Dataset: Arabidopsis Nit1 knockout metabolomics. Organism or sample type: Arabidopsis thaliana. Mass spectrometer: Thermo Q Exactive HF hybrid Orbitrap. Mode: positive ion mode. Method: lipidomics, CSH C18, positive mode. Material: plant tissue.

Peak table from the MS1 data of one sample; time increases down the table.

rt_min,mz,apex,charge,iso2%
3.10,352.3941,8.1e5,1,-
3.10,366.2643,7.7e5,-,-
3.10,415.3423,5.8e5,-,-
3.10,637.4240,3.6e5,1,-
3.10,379.2636,1.9e6,1,-
3.10,363.2688,7.3e5,-,-
3.10,557.4137,5.7e5,2,-
3.10,579.4270,4.4e5,-,-
3.10,433.3526,3.9e5,1,-
3.10,361.2529,3.4e5,-,-
3.12,301.1413,3.9e6,1,-
3.12,535.4012,3.7e5,2,-
3.12,815.4929,3.6e5,-,-
3.13,456.4205,3.8e5,-,-
3.13,1059.5951,1.4e6,-,-
3.13,337.2531,6.8e5,1,-
3.13,757.4659,4.3e5,1,-
3.13,420.3687,4.1e5,-,-
3.13,214.0742,4.0e5,-,-
3.13,814.5592,3.4e5,1,-
3.13,513.3877,3.3e5,-,-
3.13,341.2691,3.2e5,-,-
3.14,623.4078,2.3e6,1,8
3.14,489.2806,1.8e6,1,-
3.14,479.2515,1.8e6,1,30
3.14,567.4206,1.0e6,1,-
3.14,788.5435,7.1e5,1,-
3.14,387.2799,5.5e5,-,-
3.14,810.5310,4.4e5,1,-
3.15,1071.5690,2.3e6,3,-
3.15,811.4974,1.2e6,-,-
3.15,812.5040,1.0e6,-,-
3.15,770.5336,5.0e5,1,-
3.15,405.3192,4.4e5,-,-
3.15,1077.2425,8.3e5,1,-
3.15,483.2632,5.8e5,-,-
3.15,304.2125,4.3e5,-,-
3.15,1099.6697,3.5e5,-,-
3.15,265.2528,3.5e5,-,-
3.16,437.2668,3.9e6,1,9
3.16,783.4666,3.1e6,1,-
3.16,445.3690,2.9e6,1,-
3.16,463.3787,2.6e6,1,-
3.16,826.5608,1.2e6,1,-
3.16,778.5097,9.9e5,1,-
3.16,786.5289,8.4e5,1,-
3.16,607.2922,5.0e5,-,-
3.16,480.4055,4.5e5,-,-
3.16,146.0636,4.3e5,-,-
3.16,140.0683,3.8e5,-,-
3.17,444.3688,3.7e6,-,-
3.17,127.7018,9.5e5,-,-
3.17,127.6647,8.6e5,-,-
3.17,813.5488,7.5e5,-,-
3.17,1155.9997,7.2e5,3,-
3.17,127.7390,6.2e5,-,-
3.17,127.6276,4.7e5,-,-
3.17,127.7761,3.8e5,-,-
3.17,427.3574,3.6e5,-,-
3.18,826.5217,3.3e6,1,11
3.18,650.4635,2.5e6,1,-
3.18,655.4186,9.9e5,-,-
3.18,844.4971,9.2e5,-,-
3.18,567.4419,8.5e5,-,-
3.18,849.4531,7.6e5,-,-
3.18,838.5612,3.3e5,-,-
3.19,413.2666,1.5e6,1,-
3.19,258.0978,5.2e5,-,-
3.19,852.5767,5.1e5,-,-
3.19,822.5644,3.8e5,-,-
3.19,214.1089,3.1e5,-,-
3.20,787.4934,2.5e6,1,-
3.20,599.4105,1.5e6,-,-
3.20,150.3535,1.1e6,-,-
3.20,359.3160,1.1e6,-,-
3.20,491.3520,8.0e5,1,-
3.20,150.3574,8.0e5,-,-
3.20,341.3058,5.2e5,-,-
3.20,150.6043,4.9e5,-,-
3.20,981.7168,4.6e5,-,-
3.20,803.4922,4.1e5,-,-
3.20,150.6081,3.6e5,-,-
3.20,443.2681,3.5e5,-,-
3.20,523.3612,3.5e5,-,-
3.20,918.6618,3.2e6,2,-
3.20,828.4939,2.6e6,1,19
3.20,833.4491,7.1e5,1,-
3.20,855.4301,5.8e5,-,-
3.21,951.5665,5.1e5,-,-
3.22,310.3108,2.8e6,1,-
3.22,780.5265,2.6e6,1,14
3.22,301.1412,2.4e6,1,-
3.22,666.4713,2.3e6,1,-
3.22,324.2173,1.8e6,1,-
3.22,722.4764,1.5e6,1,-
3.22,436.3424,8.7e5,1,-
3.22,688.4536,8.3e5,1,-
3.22,818.5304,6.8e5,1,-
3.22,187.0577,4.5e5,-,-
3.22,214.0742,4.5e5,-,-
3.22,410.7784,4.5e5,2,-
3.22,754.4657,4.3e5,1,-
3.22,816.5175,3.5e5,-,-
3.23,830.5552,2.9e6,1,11
3.23,372.2573,5.6e5,-,-
3.23,565.4049,5.2e5,1,-
3.23,389.7732,4.7e5,2,-
3.23,975.5657,8.4e5,1,25
3.23,281.1653,5.4e5,-,-
3.23,214.1055,5.1e5,-,-
3.24,181.1225,1.9e6,1,-
3.24,800.4448,4.0e5,1,-
3.25,812.5441,1.8e6,-,-
3.25,527.3377,1.6e6,1,-
3.25,806.4567,1.4e6,1,-
3.25,190.6195,1.3e6,-,-
3.25,811.4968,9.7e5,-,-
3.25,786.5287,8.3e5,1,-
3.25,827.4930,8.2e5,-,-
3.25,190.6251,7.9e5,-,-
3.25,1077.2440,7.5e5,3,-
3.25,1079.2315,6.5e5,3,-
3.25,190.8704,5.4e5,-,-
3.25,781.4663,4.3e5,2,-
3.25,362.3421,4.1e5,-,-
3.25,810.5285,3.8e5,-,-
3.25,190.8758,3.3e5,-,-
3.26,829.5081,1.2e6,1,14
3.26,298.3109,5.6e5,-,-
3.26,489.3133,1.5e6,1,-
3.27,557.4438,2.5e6,2,-
3.27,824.5527,2.1e6,1,15
3.27,393.2789,4.5e5,-,-
3.27,549.4556,4.1e5,-,-
3.27,770.4981,3.7e5,1,-
3.28,611.4678,3.5e6,1,10
3.28,808.5580,3.4e6,1,16
3.28,773.5207,1.7e6,1,-
3.28,285.2791,1.3e6,-,-
3.28,736.5984,1.3e6,2,-
3.28,660.4608,1.2e6,1,-
3.28,431.3888,9.9e5,-,-
3.28,791.5531,7.4e5,1,-
3.28,970.6107,7.4e5,1,-
3.28,752.4874,6.6e5,-,-
3.28,754.5008,5.8e5,-,-
3.28,249.2580,5.5e5,-,-
3.28,723.6331,5.4e5,-,-
3.28,755.5069,4.8e5,-,-
3.28,150.3537,3.5e5,-,-
3.28,623.4081,2.0e6,1,-
3.28,365.3239,1.5e6,1,-
3.28,140.0684,1.3e6,-,-
3.28,820.5497,9.4e5,1,-
3.28,801.5776,7.0e5,1,-
3.28,549.3197,6.6e5,-,-
3.28,770.5352,6.2e5,1,-
3.28,589.4109,6.1e5,-,-
3.28,471.3817,4.2e5,-,-
3.28,1055.8379,4.1e5,-,-
3.28,191.0706,3.9e5,-,-
3.28,747.5931,3.6e5,-,-
3.28,848.5802,3.5e5,-,-
3.28,1054.8335,3.3e5,-,-
3.28,379.2507,3.3e5,-,-
3.29,335.2585,1.3e6,-,-
3.29,790.5592,8.7e5,-,-
3.29,304.2638,7.0e5,-,-
3.29,744.5179,5.9e5,-,-
3.29,420.2901,5.3e5,-,-
3.29,1055.0851,5.3e5,2,-
3.30,567.4206,3.2e6,1,10
3.30,806.5415,2.1e6,1,-
3.30,758.4735,1.7e6,1,20
3.30,798.5663,1.3e6,1,-
3.30,810.4905,1.1e6,-,-
3.30,449.2858,9.2e5,-,-
3.30,856.5709,9.1e5,1,-
3.30,627.4628,5.6e5,1,-
3.30,804.5391,4.6e5,1,-
3.30,443.2690,4.4e5,-,-
3.31,1066.2378,3.4e6,3,-
3.31,1072.5810,1.6e6,-,-
3.31,336.3266,1.3e6,-,-
3.31,1072.9163,9.4e5,-,-
3.31,262.2533,8.5e5,-,-
3.31,609.4524,3.9e5,-,-
3.31,256.2276,3.7e5,-,-
3.31,781.4629,3.6e5,-,-
3.31,817.4721,1.1e6,1,-
3.31,419.2949,8.7e5,-,-
3.31,568.3805,5.0e5,-,-
3.31,1073.5698,4.4e5,3,-
3.31,756.4814,3.8e5,-,-
3.32,353.2480,4.4e5,-,-
3.33,441.7968,3.7e5,2,-
3.33,324.2174,2.1e6,-,-
3.33,628.1959,1.1e6,1,38
3.33,815.5281,6.8e5,1,-
3.33,854.5937,3.3e5,-,-
